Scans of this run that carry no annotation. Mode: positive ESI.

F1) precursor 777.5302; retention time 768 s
mass/charge	relative abundance
99.0837	5
115.1046	4
116.0782	4
146.9800	4
155.8864	4
157.1216	8
216.8613	5
233.1646	7
331.2533	4
402.2632	4
412.2596	5
430.7309	5
449.2271	4
464.2759	6
527.3396	8
553.8690	4
601.8829	4
607.4177	4
617.4057	4
665.4526	4
698.9996	4
701.5908	4
756.5131	6
765.2510	5
773.0107	4
775.0262	4
775.1802	10
777.5326	100

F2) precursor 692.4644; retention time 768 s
mass/charge	relative abundance
110.1018	12
175.1299	12
190.9011	13
197.0601	16
242.8635	15
255.1513	14
296.8988	13
313.2751	14
358.2192	15
364.1194	12
406.9068	12
409.7650	17
434.2696	15
447.2981	14
450.1936	13
458.3292	12
475.8386	13
504.3217	12
511.3378	13
521.3410	14
585.2858	14
621.4028	15
657.9220	15
687.8004	13
689.4576	18
689.9377	12
690.4586	30
692.4608	100

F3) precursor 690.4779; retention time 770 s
mass/charge	relative abundance
99.0799	41
103.0817	54
124.0791	40
157.1212	100
175.1396	36
190.9056	42
195.0071	39
229.1618	46
232.1269	38
233.1783	63
264.1727	37
291.2205	41
321.2000	37
359.0641	39
388.7602	44
392.1891	39
402.2520	41
447.7781	36
468.2983	40
473.3205	39
505.3343	39
505.8317	42
521.3325	37
563.3923	41
571.3264	43
651.4389	39
687.4529	61
690.4744	41

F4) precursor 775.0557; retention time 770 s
mass/charge	relative abundance
102.0658	74
133.0960	58
157.1212	97
171.7857	85
184.8862	70
195.1484	61
257.8259	93
273.2047	86
313.1852	61
316.2295	100
323.1862	64
343.8019	65
429.2860	81
455.2929	59
463.2986	59
491.3141	80
497.3141	62
546.3599	84
584.4061	72
595.8739	61
607.3596	86
645.9011	69
649.4308	72
663.1353	68
721.4661	73
726.4957	59
736.9883	59
755.1662	66

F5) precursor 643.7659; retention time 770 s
mass/charge	relative abundance
117.0906	17
146.0912	10
161.1132	9
172.1066	10
215.1418	9
233.1719	9
262.9836	11
273.2088	9
281.1542	12
284.8149	11
381.2467	13
389.2545	12
408.2575	9
431.7731	11
447.2865	11
467.2910	10
467.3298	11
505.3285	11
574.8950	9
576.9631	10
620.3080	10
621.4014	10
622.4214	13
638.0444	10
641.3347	9
641.4485	9
642.1127	9
643.7708	100

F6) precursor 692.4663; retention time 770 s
mass/charge	relative abundance
157.1057	14
174.0809	13
197.1161	12
255.1645	13
294.3535	16
359.2225	12
375.2280	12
388.2482	16
395.2496	12
395.7641	14
417.2721	14
438.2875	16
439.2990	15
446.2834	15
467.7127	13
475.3058	13
510.3401	13
562.4041	14
563.3896	20
591.3886	13
619.9066	13
621.8895	12
638.4164	16
648.4321	17
686.4609	18
690.4705	44
690.9621	22
692.4637	100

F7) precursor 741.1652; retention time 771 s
mass/charge	relative abundance
115.0751	13
151.0833	7
175.1314	13
189.1252	9
213.1180	7
236.0980	10
290.3080	8
302.7061	8
308.9009	9
316.6928	7
331.2127	9
338.7031	8
364.2402	7
371.2433	10
374.2346	8
377.2088	10
429.2713	9
439.2779	14
460.2862	11
508.3466	7
524.6606	8
589.3922	10
621.4320	10
623.5896	8
716.3936	8
738.5084	7
739.4173	7
741.1624	100

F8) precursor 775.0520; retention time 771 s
mass/charge	relative abundance
115.0743	37
122.1008	38
137.1097	44
153.0597	35
157.1227	57
158.0888	36
162.9044	44
177.1191	100
184.0769	33
190.1242	43
215.1664	37
233.1734	40
237.0377	38
248.8682	35
296.1663	39
345.8719	35
349.2520	36
366.2198	35
394.2625	49
487.3218	42
505.3312	42
546.6537	36
548.8428	37
550.0091	46
650.2891	35
692.1259	38
699.4912	36
715.7385	44

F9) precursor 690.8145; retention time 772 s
mass/charge	relative abundance
166.0984	50
184.8892	61
190.9037	100
195.0084	40
226.0336	42
255.1543	50
284.8152	41
306.8755	49
345.2370	60
369.7895	47
371.7439	41
440.2595	41
447.2986	77
456.1475	44
504.3180	41
504.6782	40
505.3267	61
518.8418	46
525.3538	44
551.3495	60
584.3876	43
591.3878	59
599.7578	56
602.0343	72
620.4328	47
621.4205	52
679.4658	68
687.4425	45

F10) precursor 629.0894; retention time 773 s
mass/charge	relative abundance
115.0749	7
117.0897	9
155.1000	7
184.9051	7
186.1221	8
215.1447	26
223.0620	9
260.2250	10
314.0884	8
331.2068	7
344.1341	7
355.0739	9
389.2539	8
390.2458	7
409.2611	7
429.2737	9
438.3104	7
496.3338	7
505.3399	7
516.3447	7
539.2379	7
545.3834	7
563.3772	10
583.3900	10
583.8962	8
586.8865	7
621.4164	14
629.0925	100

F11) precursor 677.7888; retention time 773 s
mass/charge	relative abundance
99.0839	7
117.0936	7
149.1088	8
186.1250	7
201.1236	6
215.1359	6
215.1563	9
245.1427	9
284.8182	11
349.2552	8
357.2185	8
361.2357	7
371.2317	6
379.7404	9
393.2067	6
394.2571	7
395.2464	6
395.7483	8
405.2512	7
431.2729	7
447.3002	11
453.2842	9
490.9789	6
563.3708	9
569.8765	11
661.0152	8
669.1811	8
677.7885	100

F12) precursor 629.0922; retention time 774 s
mass/charge	relative abundance
117.0902	9
175.1337	12
273.1730	6
275.2361	6
313.1943	8
350.2080	5
351.2298	7
359.0193	5
371.1072	5
372.9767	6
380.2450	6
389.2467	6
393.7599	5
396.9732	5
409.7730	5
429.2812	6
444.9070	6
447.2902	8
458.2966	5
467.3047	8
487.3219	6
506.3346	8
517.1252	7
549.3513	6
563.3793	8
619.4716	5
621.4164	12
629.0910	100

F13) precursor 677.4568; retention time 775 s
mass/charge	relative abundance
108.0878	13
143.9488	13
146.0987	17
147.1011	14
167.0867	13
175.1392	12
186.1242	17
197.1109	12
235.1846	11
313.1936	11
329.1857	12
331.8487	12
341.2278	11
419.2588	16
438.2908	16
446.6971	11
453.2869	18
477.2825	12
479.2934	15
525.8466	12
533.3577	17
611.3462	12
633.9297	14
651.4206	14
672.1354	15
673.3691	16
675.4648	15
677.4558	100

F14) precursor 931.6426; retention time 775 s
mass/charge	relative abundance
107.0907	10
115.0751	10
117.0929	9
170.0167	10
175.1344	17
186.1237	12
237.1971	9
244.1624	9
311.2244	10
360.7409	12
424.7968	9
505.3469	9
564.3748	12
579.7255	13
621.4122	11
679.4585	27
679.4904	17
728.7300	9
737.4948	23
737.5272	10
738.4979	12
763.5142	9
764.1633	9
795.5458	10
853.5758	15
911.6129	10
924.1613	11
931.6385	100

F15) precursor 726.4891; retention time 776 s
mass/charge	relative abundance
137.1027	9
158.0888	10
175.1325	10
184.8864	12
195.0079	10
211.1180	12
215.1770	9
291.2180	11
380.2395	12
381.2433	10
410.2509	10
417.2787	10
446.7222	10
447.2915	11
449.2739	12
467.3067	10
468.2902	13
475.3105	13
485.3643	9
498.3094	9
526.3668	10
537.4008	9
563.8735	11
569.3499	9
678.7972	12
683.2066	9
723.4622	11
726.4860	100

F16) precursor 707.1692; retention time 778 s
mass/charge	relative abundance
149.0408	11
175.1304	9
208.0235	11
223.0657	9
233.1842	10
261.0734	10
286.0097	10
299.0620	13
342.0171	10
344.0134	10
344.2413	10
348.2203	9
355.0688	24
356.0694	22
357.0648	21
363.0197	9
373.0936	11
395.2458	14
418.7432	9
446.2833	10
467.3041	9
475.2971	11
504.3536	9
677.4525	9
680.4707	9
693.4453	11
705.4649	9
707.1664	100

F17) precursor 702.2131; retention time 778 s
mass/charge	relative abundance
175.1558	12
191.9009	13
207.0303	20
223.0642	47
225.0400	16
226.0456	26
267.0010	13
281.0500	14
285.0106	36
297.0849	13
299.0614	64
300.0616	23
301.0595	16
330.2008	15
341.0155	25
355.0705	100
356.0688	57
357.0680	21
358.0713	12
359.0280	59
360.0302	15
371.1034	55
388.2383	16
429.0906	34
430.0908	14
446.1182	14
505.1115	13
698.9795	16

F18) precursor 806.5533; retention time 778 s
mass/charge	relative abundance
110.0790	7
117.0942	12
157.1190	11
177.1244	9
182.8972	9
215.1650	9
235.1579	11
308.2783	6
313.2039	6
369.2650	6
396.2435	6
438.2861	6
482.3198	6
505.0713	10
526.2664	8
540.3478	7
552.7050	8
565.8644	6
577.3889	6
621.5729	6
641.4878	7
653.4491	6
725.4772	6
778.0477	7
802.7358	8
803.9316	10
804.2077	12
806.5527	100

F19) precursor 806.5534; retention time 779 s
mass/charge	relative abundance
109.0751	5
117.0923	7
157.1213	16
168.1046	5
175.1266	7
185.1330	5
198.1351	6
206.1435	9
214.1567	5
215.1628	15
239.1508	5
249.1817	6
273.1931	6
291.2144	5
293.0445	8
388.2470	6
429.2759	8
452.3263	5
489.3058	5
526.2597	7
537.3830	5
624.3907	5
706.4785	5
750.1667	6
804.2083	7
804.5436	5
804.8746	7
806.5520	100

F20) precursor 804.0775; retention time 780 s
mass/charge	relative abundance
99.0782	54
115.0731	87
117.0952	50
158.1515	52
178.1195	53
195.1127	67
202.9402	50
233.1808	50
235.1634	100
271.1541	48
367.2150	49
374.2158	49
420.7746	48
429.2797	81
446.2825	53
464.7917	48
475.8189	53
493.3157	65
507.1632	50
570.7286	70
576.6873	55
585.4088	53
659.3499	52
695.9698	71
719.5140	86
767.5292	49
787.5515	52
800.8495	60

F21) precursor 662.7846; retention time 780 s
mass/charge	relative abundance
106.0758	24
115.0752	24
147.1194	23
157.1256	23
175.1465	31
199.1603	22
203.1834	46
225.1699	24
228.8251	24
233.1785	22
267.2129	23
283.1004	27
295.2461	37
380.2433	31
402.2570	24
405.3530	51
409.2766	24
431.2743	31
447.2866	22
491.3242	36
495.2615	27
506.3523	25
527.3926	23
579.0794	35
620.4247	38
660.1831	30
660.7003	27
662.7788	100

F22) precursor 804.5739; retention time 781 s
mass/charge	relative abundance
117.0776	22
117.1012	35
157.1216	100
172.0230	27
173.1027	25
177.1216	24
191.1102	27
206.1393	24
215.1640	29
216.1703	29
304.2688	22
357.2371	27
447.7777	25
455.3350	31
461.8087	27
476.3080	32
505.3322	22
548.3569	28
659.3681	26
662.4412	32
728.9821	24
742.1239	25
746.4839	27
753.5475	24
775.5312	24
785.5060	23
786.2034	30
795.5502	36

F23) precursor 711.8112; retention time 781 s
mass/charge	relative abundance
123.1098	8
165.0985	9
166.1255	8
175.1306	9
186.1031	9
253.8498	9
305.1862	8
313.2000	9
359.2159	11
360.7628	8
364.2413	9
366.2288	8
388.2470	12
390.2583	10
429.3157	8
447.2877	8
460.8131	9
466.7917	9
471.1058	8
498.2950	8
518.8452	9
621.4084	10
636.0446	8
685.1313	8
696.4874	8
697.6066	9
710.1744	16
711.8116	100

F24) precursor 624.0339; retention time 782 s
mass/charge	relative abundance
393.9696	3
415.9726	2
455.9880	3
475.9956	3
477.9892	6
540.0061	12
541.0085	2
558.0162	5
622.0302	100
624.0371	2

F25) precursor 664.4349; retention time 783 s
mass/charge	relative abundance
98.1057	14
120.0449	33
137.1120	18
138.0553	22
175.1409	16
189.1628	15
199.1479	22
203.1820	17
226.9470	19
227.1861	18
241.1975	17
267.2028	14
283.2456	16
284.8134	18
285.8289	14
295.2365	14
309.2611	14
349.2928	14
364.2495	17
405.3511	40
527.3884	29
575.6545	14
648.8736	14
660.9464	15
661.4547	17
662.1083	18
662.4368	76
662.7808	100

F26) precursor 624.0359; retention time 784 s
mass/charge	relative abundance
393.9722	4
413.9797	2
415.9737	3
455.9902	3
475.9947	3
477.9906	5
540.0082	14
541.0112	2
558.0187	5
622.0323	100
624.0379	2

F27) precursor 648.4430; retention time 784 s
mass/charge	relative abundance
117.0933	11
156.8780	9
186.1231	10
223.1353	6
284.8180	8
347.1995	8
382.9174	7
403.7578	7
409.2668	8
417.9105	9
438.2940	6
447.2961	14
467.8321	10
503.3219	10
506.3403	6
525.3630	7
554.8790	8
563.3823	9
621.4233	9
637.4191	10
648.4437	100

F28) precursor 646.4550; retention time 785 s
mass/charge	relative abundance
104.9598	61
273.1860	60
313.1957	60
318.8625	74
322.6978	69
342.2233	79
381.7422	59
409.2594	79
438.7924	77
439.2928	83
445.2821	79
467.3092	79
468.3206	86
505.3378	74
516.8554	70
531.3758	66
545.3665	82
554.3662	90
557.3586	71
563.8661	62
564.3886	100
603.7045	66
616.8610	60
621.4177	69
622.4177	74
623.4476	67
641.4245	61
644.1043	62

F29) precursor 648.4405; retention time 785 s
mass/charge	relative abundance
117.0920	12
157.1018	8
163.0009	6
255.1191	7
286.0611	6
302.8098	6
313.1912	10
331.2070	6
351.1773	7
380.2472	6
389.2495	13
409.2902	7
409.7644	7
438.2953	18
447.2933	7
467.3064	12
467.8275	7
468.2900	6
487.3278	7
505.3322	10
525.3577	13
554.8689	6
574.8954	9
621.4105	7
622.4418	9
635.9202	7
640.7271	6
648.4391	100

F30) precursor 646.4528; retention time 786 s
mass/charge	relative abundance
117.0913	43
131.0924	44
186.1206	60
249.1853	40
351.7258	35
371.2370	51
378.3033	34
389.2526	100
400.2612	38
445.2784	42
447.2892	42
457.1084	34
463.2904	34
496.3139	38
505.3403	44
525.3625	36
558.3952	34
563.3746	35
582.9017	36
593.3829	36
600.6302	37
621.4172	52
641.4578	38

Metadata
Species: Homo sapiens
Acquired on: maXis
Preparation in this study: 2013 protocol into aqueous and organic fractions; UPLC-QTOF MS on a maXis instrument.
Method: organic extract, maXis
Material: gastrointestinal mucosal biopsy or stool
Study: Human dataset
